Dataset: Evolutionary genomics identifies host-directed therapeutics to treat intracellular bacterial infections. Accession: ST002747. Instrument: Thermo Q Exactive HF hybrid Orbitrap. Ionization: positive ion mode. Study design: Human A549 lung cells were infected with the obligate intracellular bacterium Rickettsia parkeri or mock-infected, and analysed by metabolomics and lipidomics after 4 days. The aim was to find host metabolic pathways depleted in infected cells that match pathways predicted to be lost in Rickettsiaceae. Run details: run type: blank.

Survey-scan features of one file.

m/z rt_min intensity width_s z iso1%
413.3239 11.40 8.8e4 52 - -
570.5462 11.41 9.2e4 16 - -
663.5226 11.41 8.7e4 27 - -
629.5033 11.41 7.9e4 9 - -
648.5920 11.41 7.7e4 29 - -
356.3271 11.42 1.1e5 39 - -
301.7878 11.42 9.9e4 3 - -
721.5073 11.43 4.8e5 53 - -
329.1572 11.43 2.7e5 64 - -
441.2976 11.43 2.3e5 66 - -
436.3993 11.43 7.7e4 8 - -
332.2906 11.45 3.1e5 48 - -
589.5313 11.45 1.6e5 46 - -
361.2349 11.45 1.1e5 57 - -
892.8326 11.48 1.9e5 11 - -
376.3199 11.48 7.7e4 3 - -
1135.8457 11.50 1.8e5 5 1 77
866.8167 11.50 1.0e5 9 1 65
553.5053 11.50 8.8e4 48 - -
893.8360 11.51 1.2e5 9 - -
285.1309 11.53 2.3e5 54 - -
354.1605 11.55 1.8e5 49 - -
554.4628 11.55 8.3e4 28 - -
377.2300 11.56 1.4e5 79 - -
399.3083 11.57 1.1e5 54 - -
723.5124 11.57 1.0e5 18 - -
441.2098 11.58 9.8e4 52 - -
972.8541 11.58 1.8e5 5 1 74
967.9005 11.59 3.6e5 6 1 63
1008.9270 11.59 1.1e5 6 1 73
722.5081 11.60 2.4e5 51 - -
225.1791 11.60 9.5e4 63 - -
966.9025 11.60 8.1e4 5 - -
596.5648 11.60 7.8e4 25 - -
280.1755 11.61 7.8e4 56 - -
523.5280 11.63 7.9e4 16 - -
398.1869 11.65 1.4e5 53 - -
301.7970 11.65 9.1e4 5 - -
443.3347 11.67 1.2e5 55 - -
950.9103 11.67 8.2e4 5 1 69
958.8798 11.68 1.3e5 8 1 72
906.8484 11.68 5.8e5 6 1 60
880.8325 11.68 3.6e5 6 1 62
911.8039 11.68 2.3e5 7 1 58
885.7887 11.68 1.5e5 6 1 54
990.9419 11.68 1.3e5 6 1 77
964.9261 11.69 1.2e5 6 1 54
385.2927 11.69 8.1e4 51 - -
976.9263 11.70 9.6e4 7 1 77
393.2975 11.70 8.2e4 45 - -
261.1310 11.72 2.5e5 253 - -
357.3001 11.73 8.8e4 7 - -
301.7933 11.73 1.6e5 5 - -
570.5462 11.73 8.2e4 15 - -
273.1673 11.74 8.8e4 49 - -
373.1837 11.75 8.0e4 38 - -
599.5807 11.76 8.1e4 46 - -
429.3191 11.78 8.2e4 44 - -
894.8482 11.81 9.5e4 10 1 60
666.5670 11.81 8.4e4 27 - -
277.9220 11.81 8.4e4 48 - -
251.0002 11.83 8.7e4 18 - -
413.2668 11.83 3.2e5 61 - -
399.3468 11.83 1.1e5 60 - -
629.5034 11.83 7.9e4 9 - -
687.4438 11.84 8.9e4 15 - -
694.4962 11.85 1.3e5 18 - -
633.6373 11.86 9.4e4 36 - -
310.8587 11.86 8.0e4 9 - -
596.5923 11.86 1.0e5 12 - -
402.0474 11.88 8.2e4 43 - -
520.3327 11.88 9.3e4 56 - -
494.3593 11.88 8.2e4 9 - -
685.4358 11.89 4.9e5 67 - -
595.5882 11.89 2.7e5 61 - -
304.2999 11.89 8.9e4 52 - -
498.4003 11.91 8.8e4 5 - -
986.9112 11.93 2.4e5 5 1 56
992.9574 11.93 9.7e4 7 1 78
666.5669 11.93 9.4e4 17 - -
738.5509 11.93 8.9e4 11 - -
441.2096 11.93 7.8e4 4 - -
908.8636 11.93 3.0e5 5 1 64
686.4395 11.93 2.6e5 61 - -
301.7963 11.93 1.9e5 14 - -
727.5061 11.93 1.0e5 43 - -
438.2606 11.93 7.8e4 5 - -
232.0921 11.94 5.2e5 132 - -
913.8183 11.94 9.3e4 3 1 63
978.9406 11.94 8.3e4 5 - -
668.6182 11.94 8.1e4 2 - -
623.6202 11.95 2.5e5 64 - -
934.8798 11.96 2.5e5 8 - -
337.2362 11.96 9.2e4 3 - -
707.4919 11.96 1.1e5 28 - -
677.0004 11.97 8.3e4 7 - -
634.5411 11.98 2.4e5 91 - -
614.4094 11.98 1.2e5 58 - -
594.6016 11.98 1.4e5 22 - -
539.5427 11.98 1.1e5 51 - -
335.8805 11.98 1.1e5 59 - -
599.5808 11.98 8.6e4 19 - -
624.5937 11.98 7.9e4 30 - -
500.3224 11.98 7.9e4 33 - -
388.2687 11.99 7.9e4 10 - -
922.8791 12.00 1.8e5 5 1 75
659.5138 12.00 1.0e5 60 - -
304.2999 12.00 8.5e4 3 - -
375.0283 12.00 8.3e4 64 - -
330.2504 12.00 7.8e4 5 - -
385.3469 12.01 8.2e4 4 - -
550.6289 12.01 8.5e4 37 - -
369.2313 12.01 8.2e4 4 - -
223.1693 12.01 8.1e4 6 - -
388.3420 12.02 8.8e4 5 - -
436.3993 12.02 8.5e4 25 - -
964.9214 12.02 7.9e4 3 - -
853.7261 12.03 8.3e4 15 - -
746.5634 12.03 7.8e4 19 - -
576.5353 12.03 1.3e5 14 - -
787.7044 12.04 1.7e5 32 - -
373.1838 12.04 9.6e4 4 - -
616.4596 12.04 8.7e4 14 - -
784.5279 12.04 8.1e4 20 - -
577.4214 12.05 1.0e5 49 - -
550.4908 12.05 8.7e4 5 - -
523.5276 12.05 7.9e4 7 - -
637.5603 12.06 2.6e5 103 - -
609.5289 12.06 9.7e4 34 - -
251.0002 12.06 8.6e4 11 - -
988.9262 12.06 2.7e5 6 - -
298.2741 12.06 1.8e5 65 - -
700.5995 12.06 1.5e5 15 - -
1014.9414 12.06 1.5e5 4 1 64
722.5280 12.06 1.2e5 32 - -
492.4783 12.06 8.2e4 3 - -
611.6279 12.06 7.9e4 7 - -
1020.9887 12.07 8.2e4 3 - -
936.8940 12.08 2.6e5 5 1 61
317.0696 12.08 1.8e5 50 - -
325.2015 12.08 1.3e5 55 - -
649.5075 12.08 1.3e5 47 - -
713.4904 12.08 9.3e4 28 - -
782.5716 12.08 8.2e4 12 - -
962.9086 12.09 3.4e5 15 1 61
989.9302 12.09 2.0e5 5 - -
326.3054 12.09 1.4e5 40 - -
626.6471 12.09 1.4e5 40 - -
907.7735 12.09 1.0e5 10 - -
485.4682 12.09 9.7e4 48 - -
253.1546 12.09 9.2e4 9 - -
629.5509 12.09 8.5e4 41 - -
598.5770 12.09 2.4e5 56 - -
519.4971 12.09 1.3e5 45 - -
556.4939 12.09 9.5e4 42 - -
327.2014 12.09 9.3e4 38 - -
372.3198 12.09 9.2e4 3 - -
753.5688 12.10 2.1e5 57 - -
821.7425 12.10 1.3e5 21 - -
562.5195 12.10 9.4e4 12 - -
945.8653 12.10 8.1e4 15 - -
653.6753 12.11 4.9e5 51 - -
800.7163 12.11 2.9e5 45 - -
822.7544 12.11 2.8e5 27 - -
849.7735 12.11 2.6e5 29 - -
342.2471 12.11 1.3e5 43 - -
279.1591 12.11 1.2e5 20 - -
648.4627 12.11 1.0e5 22 - -
977.9284 12.11 8.0e4 7 - -
738.0586 12.11 7.8e4 4 - -
625.6443 12.11 5.0e5 50 - -
540.4474 12.11 4.5e5 94 - -
794.7230 12.11 1.1e5 25 - -
305.1788 12.11 1.1e5 37 - -
596.5652 12.11 9.7e4 9 - -
295.2267 12.11 8.6e4 43 - -
850.7856 12.12 5.4e5 25 - -
786.7007 12.12 2.7e5 44 - -
699.5961 12.12 2.6e5 42 - -
712.4868 12.12 1.8e5 55 - -
881.8343 12.12 1.2e5 16 - -
601.5196 12.12 1.2e5 43 - -
307.1751 12.12 1.2e5 22 - -
371.1628 12.12 1.1e5 62 - -
872.7709 12.12 9.1e4 9 - -
398.3267 12.12 8.9e4 8 - -
601.4720 12.12 8.4e4 44 - -
736.0624 12.12 7.7e4 6 - -
950.9091 12.13 2.0e5 4 - -
695.7221 12.13 1.7e5 37 - -
847.7578 12.13 1.0e5 19 - -
863.7887 12.13 1.0e5 16 - -
738.5506 12.13 8.3e4 8 - -
470.3482 12.13 7.9e4 5 - -
290.2689 12.13 7.8e4 16 - -
308.2947 12.13 7.7e4 11 - -
932.8643 12.14 2.7e5 21 1 76
549.4878 12.14 2.0e5 61 - -
976.9241 12.14 1.3e5 10 - -
959.8832 12.14 1.2e5 23 - -
441.3326 12.14 8.7e4 3 - -
297.2423 12.14 8.1e4 4 - -
667.6909 12.14 5.3e5 49 - -
680.7032 12.14 2.5e5 50 - -
294.2064 12.14 2.4e5 60 - -
654.6787 12.14 1.4e5 49 - -
917.8302 12.14 1.2e5 16 - -
836.7693 12.14 9.3e4 18 - -
357.2999 12.14 7.8e4 5 - -
636.5566 12.15 5.7e5 142 - -
874.7859 12.15 3.5e5 24 - -
851.7895 12.15 2.9e5 19 - -
647.4590 12.15 1.9e5 27 - -
354.3366 12.15 1.8e5 147 - -
795.5883 12.15 1.2e5 25 - -
866.8145 12.15 8.0e4 11 - -
848.7703 12.16 4.9e5 24 - -
890.8904 12.16 4.3e5 3 1 54
524.3071 12.16 2.3e5 40 - -
892.8305 12.16 1.6e5 18 1 71
1016.9573 12.16 1.3e5 2 - -
972.8949 12.16 1.1e5 22 - -
652.5839 12.16 1.0e5 4 - -
567.5739 12.16 1.0e5 29 - -
900.8024 12.16 1.0e5 26 - -
627.5368 12.16 9.8e4 10 - -
575.5032 12.16 3.5e5 75 - -
694.7187 12.16 2.8e5 48 - -
990.9415 12.16 2.0e5 3 1 63
964.9234 12.16 1.9e5 10 1 68
801.7200 12.16 1.8e5 26 - -
935.8828 12.16 1.7e5 13 - -
891.8197 12.16 1.6e5 16 - -
681.7064 12.16 1.4e5 26 - -
921.8664 12.16 1.3e5 18 - -
563.4669 12.16 1.2e5 28 - -
707.4923 12.16 9.2e4 3 - -
497.4245 12.17 1.6e5 50 - -
958.8794 12.17 1.5e5 15 - -
618.4652 12.17 1.4e5 32 - -
273.2538 12.17 1.0e5 3 - -
944.8628 12.17 9.8e4 19 - -
500.3225 12.17 9.5e4 5 - -
879.8200 12.18 3.4e5 21 - -
824.7686 12.18 1.5e5 16 1 58
433.2547 12.18 1.5e5 8 - -
973.8990 12.18 9.5e4 6 - -
978.9408 12.18 9.5e4 3 - -
236.2414 12.18 8.7e4 3 - -
375.3579 12.18 7.8e4 7 - -
960.8955 12.19 5.4e5 26 1 73
946.8797 12.19 3.8e5 16 1 81
665.4606 12.19 3.1e5 54 - -
918.8469 12.19 2.0e5 16 - -
369.3516 12.19 1.7e5 43 - -
668.6942 12.19 1.6e5 29 - -
862.7856 12.19 1.4e5 17 - -
438.2600 12.19 9.2e4 10 - -
398.1871 12.19 8.7e4 7 - -
523.4744 12.19 8.0e4 7 - -
902.8174 12.19 4.4e5 22 1 78
875.7895 12.19 2.5e5 13 - -
920.8630 12.19 1.8e5 17 - -
823.7579 12.19 1.7e5 16 - -
974.9104 12.19 1.7e5 21 - -
865.8042 12.19 1.0e5 19 - -
562.4025 12.20 3.2e5 44 - -
852.7984 12.20 2.1e5 17 1 52
894.8456 12.20 9.3e4 19 - -
455.3882 12.20 7.8e4 3 - -
890.8172 12.21 1.9e5 21 - -
919.8502 12.21 1.5e5 16 - -
644.5614 12.21 1.2e5 77 - -
472.4360 12.21 1.1e5 48 - -
732.5493 12.21 8.1e4 26 - -
350.2325 12.21 8.1e4 6 - -
905.8359 12.22 3.6e5 19 - -
864.8007 12.22 1.5e5 23 - -
930.8480 12.22 1.0e5 19 - -
716.5526 12.22 9.0e4 22 - -
614.4840 12.22 3.9e5 104 - -
506.3328 12.22 1.7e5 34 - -
500.4794 12.22 1.2e5 16 - -
847.7579 12.22 8.6e4 11 - -
611.6284 12.22 8.2e4 5 - -
518.3692 12.22 8.2e4 2 - -
372.1845 12.22 8.0e4 3 - -
767.5851 12.23 2.9e5 53 - -
311.2580 12.23 2.4e5 74 - -
420.3199 12.23 2.0e5 26 - -
618.5463 12.23 1.3e5 59 - -
975.9139 12.23 1.1e5 20 - -
624.5584 12.23 1.0e5 26 - -
550.6286 12.23 8.5e4 3 - -
468.3899 12.24 5.4e5 134 - -
632.5982 12.24 4.4e5 46 - -
618.5823 12.24 1.9e5 33 - -
581.4974 12.24 1.2e5 48 - -
629.5035 12.24 9.1e4 15 - -
328.0116 12.24 8.2e4 3 - -
283.2744 12.24 7.8e4 11 - -
341.2435 12.24 5.8e5 48 - -
570.5464 12.24 1.1e5 45 - -
626.5722 12.24 1.0e5 7 - -
992.9541 12.24 1.0e5 4 - -
492.4783 12.24 7.8e4 9 - -
289.2484 12.25 2.7e5 41 - -
301.7928 12.25 2.3e5 2 - -
460.3580 12.25 2.2e5 45 - -
571.4612 12.25 1.9e5 87 - -
660.9533 12.25 1.5e5 32 - -
550.4907 12.25 1.2e5 37 - -
778.5901 12.26 3.5e5 47 - -
502.4229 12.26 3.2e5 40 - -
666.6007 12.26 2.5e5 113 - -
280.2635 12.26 1.9e5 56 - -
249.1850 12.26 1.2e5 46 - -
620.5612 12.26 1.2e5 59 - -
337.2739 12.26 1.1e5 17 - -
579.5328 12.26 8.8e4 7 - -
385.3474 12.26 8.7e4 14 - -
366.3732 12.26 8.4e4 6 - -
433.3316 12.26 8.3e4 5 - -
586.5388 12.27 1.3e5 45 - -
400.2697 12.27 1.2e5 44 - -
581.5504 12.27 9.7e4 17 - -
619.5860 12.27 8.9e4 15 - -
357.2998 12.27 8.8e4 2 - -
582.5103 12.27 3.3e5 76 - -
221.1174 12.27 1.9e5 53 - -
464.3740 12.27 1.6e5 57 - -
379.2842 12.27 1.5e5 45 - -
572.5614 12.27 8.1e4 7 - -
334.1989 12.28 2.9e5 51 - -
241.2220 12.28 2.5e5 39 - -
531.4776 12.28 1.3e5 29 - -
708.5125 12.28 8.8e4 11 - -
473.2649 12.28 8.4e4 5 - -
480.3951 12.28 7.9e4 3 - -
520.4367 12.29 5.3e5 49 - -
494.3593 12.29 1.2e5 47 - -
240.2280 12.29 1.0e5 12 - -
604.6030 12.29 1.0e5 28 - -
284.2947 12.29 9.6e4 3 - -
329.0051 12.29 5.4e5 115 - -
650.5721 12.29 4.1e5 53 - -
228.0690 12.29 1.8e5 20 - -
396.3109 12.29 1.5e5 16 - -
388.2688 12.29 1.0e5 40 - -
238.2125 12.29 1.0e5 22 - -
616.4599 12.29 9.3e4 26 - -
690.6029 12.29 8.4e4 6 - -
252.2281 12.30 2.2e5 28 - -
331.0022 12.30 2.0e5 59 - -
413.3376 12.30 1.8e5 31 - -
489.4098 12.30 1.7e5 35 - -
301.7869 12.30 1.4e5 3 - -
471.4524 12.30 1.4e5 41 - -
530.4434 12.30 1.1e5 29 - -
673.5297 12.30 1.0e5 19 - -
474.3912 12.30 9.9e4 24 - -
371.2574 12.30 9.4e4 27 - -
399.3947 12.31 1.5e5 40 - -
547.4723 12.31 1.4e5 50 - -
441.3325 12.31 1.3e5 30 - -
343.2261 12.31 1.2e5 34 - -
562.5195 12.31 1.0e5 10 - -
283.2826 12.31 9.5e4 30 - -
313.1435 12.32 5.4e5 241 - -
324.2017 12.32 3.7e5 119 - -
227.2063 12.32 3.0e5 35 - -
486.4271 12.32 1.9e5 47 - -
412.3059 12.32 1.3e5 40 - -
340.2119 12.32 1.2e5 47 - -
302.1411 12.32 1.2e5 21 - -
339.2893 12.32 5.3e5 99 - -
392.2878 12.32 4.0e5 54 - -
633.6017 12.32 2.0e5 41 - -
342.3088 12.32 1.1e5 66 - -
485.3880 12.32 8.1e4 16 - -
550.6290 12.32 8.0e4 5 - -
546.4870 12.32 7.6e4 10 - -
641.5913 12.33 5.1e5 75 - -
282.2791 12.33 4.0e5 52 - -
361.3426 12.33 1.3e5 51 - -
471.3724 12.33 1.1e5 21 - -
336.3260 12.33 1.1e5 46 - -
520.3320 12.33 8.4e4 8 - -
313.2737 12.34 3.0e5 61 1 24
663.9494 12.34 1.6e5 37 - -
629.5508 12.34 1.2e5 21 - -
225.1792 12.34 8.6e4 8 - -
420.3553 12.34 8.2e4 10 - -
508.4576 12.35 1.7e5 35 - -
327.2014 12.35 1.1e5 38 - -
275.2330 12.35 9.7e4 28 - -
516.3330 12.35 9.3e4 17 - -
595.5300 12.35 7.8e4 7 - -
521.4396 12.35 2.1e5 42 - -
606.5537 12.35 1.6e5 31 - -
